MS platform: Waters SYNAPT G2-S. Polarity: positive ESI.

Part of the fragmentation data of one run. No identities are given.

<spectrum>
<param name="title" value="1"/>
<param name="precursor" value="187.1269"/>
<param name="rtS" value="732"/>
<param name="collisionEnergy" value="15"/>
<mass_to_charge>174.092 158.057 148.085 127.058 116.062 106.064</mass_to_charge>
<y>52 41 100 59 41 78</y>
</spectrum>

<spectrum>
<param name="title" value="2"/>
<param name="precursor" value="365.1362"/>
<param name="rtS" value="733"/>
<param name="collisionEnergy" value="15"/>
<mass_to_charge>343.148 322.309 300.052 288.008 279.166 254.817 196.086 184.886 156.042 146.913</mass_to_charge>
<y>45 97 48 55 42 55 58 52 100 58</y>
</spectrum>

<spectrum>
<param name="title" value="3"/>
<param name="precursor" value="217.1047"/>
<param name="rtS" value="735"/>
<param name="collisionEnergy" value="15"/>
<mass_to_charge>217.102 206.093 200.119 189.083 180.912 180.813 175.154 174.128 173.109 167.807 161.088 161.084 160.086 157.087 150.119 144.080 137.072 131.074 123.075 121.078</mass_to_charge>
<y>57 54 87 69 93 57 78 57 96 45 31 100 72 75 42 78 54 54 57 63</y>
</spectrum>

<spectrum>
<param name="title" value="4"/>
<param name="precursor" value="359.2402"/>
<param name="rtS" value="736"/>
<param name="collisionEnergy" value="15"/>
<mass_to_charge>359.240 303.698 302.193 295.097 258.189 242.116 230.026 222.998 207.114 204.209 196.036 192.100 165.918 145.076</mass_to_charge>
<y>100 6 6 5 10 9 4 6 7 6 4 9 8 7</y>
</spectrum>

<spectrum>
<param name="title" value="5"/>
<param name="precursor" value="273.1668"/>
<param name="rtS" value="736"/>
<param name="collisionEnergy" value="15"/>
<mass_to_charge>273.169 270.153 232.112 231.101 230.809 214.126 204.166 199.107 185.092 184.079 180.079 170.071 165.140 165.077 148.087 144.080 137.117 107.061</mass_to_charge>
<y>100 44 23 60 28 27 21 31 41 28 25 24 39 24 25 36 29 25</y>
</spectrum>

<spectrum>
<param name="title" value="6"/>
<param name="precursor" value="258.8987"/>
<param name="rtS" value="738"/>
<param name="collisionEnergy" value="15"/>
<mass_to_charge>257.164 247.109 243.153 234.905 234.174 222.210 212.925 205.197 204.103 201.119 201.077 196.089 186.803 173.086 169.066 168.083 161.095 158.099 148.132 147.102 139.073 129.045</mass_to_charge>
<y>83 67 50 64 76 45 48 67 62 47 62 64 45 62 45 40 81 50 67 100 64 45</y>
</spectrum>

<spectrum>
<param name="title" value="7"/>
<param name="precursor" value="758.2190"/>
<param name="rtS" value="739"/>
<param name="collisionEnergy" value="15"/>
<mass_to_charge>644.426 596.281 506.104 503.103 484.897 429.099 415.036 403.107 385.947 356.075 341.095 341.023 341.013 303.262 299.062 283.048 281.053 266.999 242.925 222.082 221.086 147.065</mass_to_charge>
<y>19 28 35 20 20 17 20 19 22 29 22 22 47 21 23 17 100 21 18 16 19 32</y>
</spectrum>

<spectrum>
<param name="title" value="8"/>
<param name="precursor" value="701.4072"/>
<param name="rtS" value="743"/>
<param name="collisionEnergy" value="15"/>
<mass_to_charge>701.407 699.496 695.322 663.470 660.564 568.278 560.908 541.266 518.608 490.930 466.280 452.934 452.800 448.310 439.204 373.035 371.164 279.336 232.895 223.991 166.951 140.071</mass_to_charge>
<y>100 8 11 8 11 7 9 11 11 8 11 7 6 6 7 7 8 11 10 11 7 6</y>
</spectrum>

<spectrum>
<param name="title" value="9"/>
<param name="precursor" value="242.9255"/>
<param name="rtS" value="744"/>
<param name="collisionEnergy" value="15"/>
<mass_to_charge>226.133 226.122 216.089 203.211 202.130 199.097 199.087 197.252 194.030 186.108 177.125 167.078 160.088 137.069 134.101 134.096 132.080 124.088</mass_to_charge>
<y>66 53 55 50 60 63 39 53 39 100 61 45 89 50 79 40 37 39</y>
</spectrum>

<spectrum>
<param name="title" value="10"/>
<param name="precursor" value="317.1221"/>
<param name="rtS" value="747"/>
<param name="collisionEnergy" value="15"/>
<mass_to_charge>317.118 248.160 248.110 232.074 231.086 169.075 154.096 145.105 117.892</mass_to_charge>
<y>100 73 55 90 50 52 38 75 35</y>
</spectrum>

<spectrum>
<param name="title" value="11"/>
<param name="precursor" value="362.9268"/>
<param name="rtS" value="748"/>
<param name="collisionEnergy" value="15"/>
<mass_to_charge>345.302 293.194 273.168 262.109 260.280 250.787 215.067 210.990 186.822 170.073 151.088 147.946 147.816</mass_to_charge>
<y>70 90 70 80 67 47 50 57 67 53 100 47 70</y>
</spectrum>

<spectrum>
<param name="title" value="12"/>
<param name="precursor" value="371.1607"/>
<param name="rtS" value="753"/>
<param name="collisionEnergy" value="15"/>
<mass_to_charge>371.161 355.286 313.205 268.972 267.081 240.174 239.150 227.069 190.096 187.086 185.072</mass_to_charge>
<y>100 30 16 20 41 23 14 16 18 15 33</y>
</spectrum>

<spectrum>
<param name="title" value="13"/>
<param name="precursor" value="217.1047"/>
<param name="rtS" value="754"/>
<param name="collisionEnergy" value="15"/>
<mass_to_charge>217.106 213.872 205.085 173.106 148.089 147.093 147.089 145.060 144.053 143.073 134.074 130.065 121.079 117.048 109.080 109.076</mass_to_charge>
<y>100 71 31 71 39 22 51 43 31 47 39 39 31 35 20 52</y>
</spectrum>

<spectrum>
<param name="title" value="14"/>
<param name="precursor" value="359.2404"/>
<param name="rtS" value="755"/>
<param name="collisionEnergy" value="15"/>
<mass_to_charge>359.241 338.231 332.125 315.138 277.178 231.871 149.108</mass_to_charge>
<y>100 7 10 11 7 9 7</y>
</spectrum>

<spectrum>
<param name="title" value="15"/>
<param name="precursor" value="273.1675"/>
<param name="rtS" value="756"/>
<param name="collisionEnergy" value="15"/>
<mass_to_charge>258.184 231.136 202.090 202.050 190.097 177.099 172.098 165.069 153.077 150.107 131.071 115.095 110.083</mass_to_charge>
<y>87 66 97 90 57 66 50 76 100 100 73 60 57</y>
</spectrum>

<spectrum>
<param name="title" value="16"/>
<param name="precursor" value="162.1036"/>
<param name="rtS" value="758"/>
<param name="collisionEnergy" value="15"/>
<mass_to_charge>150.027 149.072 148.111 147.104 147.090 147.067 143.078 136.087 135.884 135.072 134.098 122.083 107.059</mass_to_charge>
<y>76 100 32 37 98 46 28 60 40 72 48 38 46</y>
</spectrum>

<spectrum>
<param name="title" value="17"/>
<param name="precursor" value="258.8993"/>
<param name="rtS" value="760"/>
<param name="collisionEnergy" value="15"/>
<mass_to_charge>200.112 198.125 171.092 162.094 161.096 158.098 146.099 145.089 120.080 120.070</mass_to_charge>
<y>75 31 81 75 31 75 35 77 100 71</y>
</spectrum>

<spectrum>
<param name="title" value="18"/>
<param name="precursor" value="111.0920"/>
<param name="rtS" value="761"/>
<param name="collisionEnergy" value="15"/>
<mass_to_charge>110.060</mass_to_charge>
<y>100</y>
</spectrum>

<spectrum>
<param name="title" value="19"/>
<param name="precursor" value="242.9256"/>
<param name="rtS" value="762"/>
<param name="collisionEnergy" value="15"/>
<mass_to_charge>227.243 215.142 211.108 203.140 201.078 201.069 186.101 176.117 173.107 172.108 172.079 167.074 161.081 159.102 158.098 155.077 154.066 128.049 124.090 122.085 107.050 105.118</mass_to_charge>
<y>23 25 20 100 23 32 30 22 20 27 33 36 28 21 48 23 33 58 57 35 33 32</y>
</spectrum>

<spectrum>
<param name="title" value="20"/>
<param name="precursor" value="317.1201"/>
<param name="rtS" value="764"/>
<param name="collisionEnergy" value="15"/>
<mass_to_charge>305.741 302.103 284.143 261.148 257.797 233.170 177.985 149.106 149.099 119.085 107.059</mass_to_charge>
<y>50 56 100 47 91 74 50 41 44 70 47</y>
</spectrum>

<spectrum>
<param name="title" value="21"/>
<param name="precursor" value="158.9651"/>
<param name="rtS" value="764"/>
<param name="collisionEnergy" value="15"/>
<mass_to_charge>157.089 157.082 144.095 140.048 135.093 132.080 122.073 116.049</mass_to_charge>
<y>79 54 62 38 65 76 100 51</y>
</spectrum>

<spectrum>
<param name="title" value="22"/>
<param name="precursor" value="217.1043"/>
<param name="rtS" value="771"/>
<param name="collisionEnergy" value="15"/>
<mass_to_charge>217.103 204.081 200.874 192.125 175.125 175.083 175.034 174.102 168.841 162.095 161.111 158.102 157.085 151.188 149.989 147.091 146.813 141.060 136.021 135.075 122.086 120.995</mass_to_charge>
<y>41 53 34 37 65 51 39 75 33 51 37 55 45 84 39 39 47 96 55 100 41 90</y>
</spectrum>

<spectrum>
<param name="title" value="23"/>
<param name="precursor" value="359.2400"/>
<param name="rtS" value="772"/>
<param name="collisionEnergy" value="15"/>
<mass_to_charge>359.237 355.834 345.235 292.928 276.240 250.003 245.121 209.027 198.992 197.119 174.993 147.094 100.005</mass_to_charge>
<y>100 7 7 16 8 9 9 13 9 11 9 8 11</y>
</spectrum>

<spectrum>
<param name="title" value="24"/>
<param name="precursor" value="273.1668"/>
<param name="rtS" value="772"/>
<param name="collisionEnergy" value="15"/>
<mass_to_charge>273.166 269.229 260.213 257.127 256.098 250.304 236.227 217.070 214.154 212.122 204.151 199.097 176.145 175.123 165.114 155.077 135.044 132.080 121.052 118.065 109.032 103.056</mass_to_charge>
<y>100 17 21 20 24 25 25 28 18 23 33 55 16 16 31 25 48 15 16 20 23 24</y>
</spectrum>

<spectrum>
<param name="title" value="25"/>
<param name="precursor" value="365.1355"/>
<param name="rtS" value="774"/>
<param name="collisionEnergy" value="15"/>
<mass_to_charge>361.657 361.348 331.264 316.281 305.329 294.712 280.038 275.070 265.088 210.811 208.765 167.055 144.933 135.974 120.046</mass_to_charge>
<y>53 27 27 27 60 45 27 75 27 36 42 100 84 36 33</y>
</spectrum>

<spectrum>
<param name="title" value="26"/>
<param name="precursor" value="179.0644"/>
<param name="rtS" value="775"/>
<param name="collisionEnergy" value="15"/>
<mass_to_charge>179.065 162.124 151.055 145.087 136.021 135.012 123.014</mass_to_charge>
<y>40 31 89 56 100 49 47</y>
</spectrum>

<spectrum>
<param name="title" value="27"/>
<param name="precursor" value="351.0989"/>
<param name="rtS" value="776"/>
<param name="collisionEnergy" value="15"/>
<mass_to_charge>328.031 311.147 305.267 286.702 284.149 251.134 239.811 225.113 218.078 213.864 201.141 124.087 118.878</mass_to_charge>
<y>86 50 67 39 92 69 67 100 44 75 72 44 42</y>
</spectrum>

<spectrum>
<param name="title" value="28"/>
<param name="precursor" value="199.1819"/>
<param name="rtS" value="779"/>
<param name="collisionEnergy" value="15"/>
<mass_to_charge>183.106 183.089 182.119 173.091 171.091 170.099 159.102 156.068 154.065 153.088 151.070 131.071 119.062</mass_to_charge>
<y>86 51 65 43 43 100 81 46 38 43 73 41 41</y>
</spectrum>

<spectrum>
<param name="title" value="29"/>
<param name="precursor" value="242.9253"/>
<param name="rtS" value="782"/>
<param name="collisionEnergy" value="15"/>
<mass_to_charge>235.277 228.069 198.121 195.872 189.123 188.069 183.804 176.051 173.120 172.112 170.212 169.099 168.998 163.098 149.089 147.067 127.097 109.076 106.064</mass_to_charge>
<y>45 52 69 69 48 38 67 48 45 100 79 33 57 74 52 45 33 55 48</y>
</spectrum>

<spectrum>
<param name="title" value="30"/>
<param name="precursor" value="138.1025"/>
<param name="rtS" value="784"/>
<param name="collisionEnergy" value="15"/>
<mass_to_charge>138.097 138.091</mass_to_charge>
<y>100 77</y>
</spectrum>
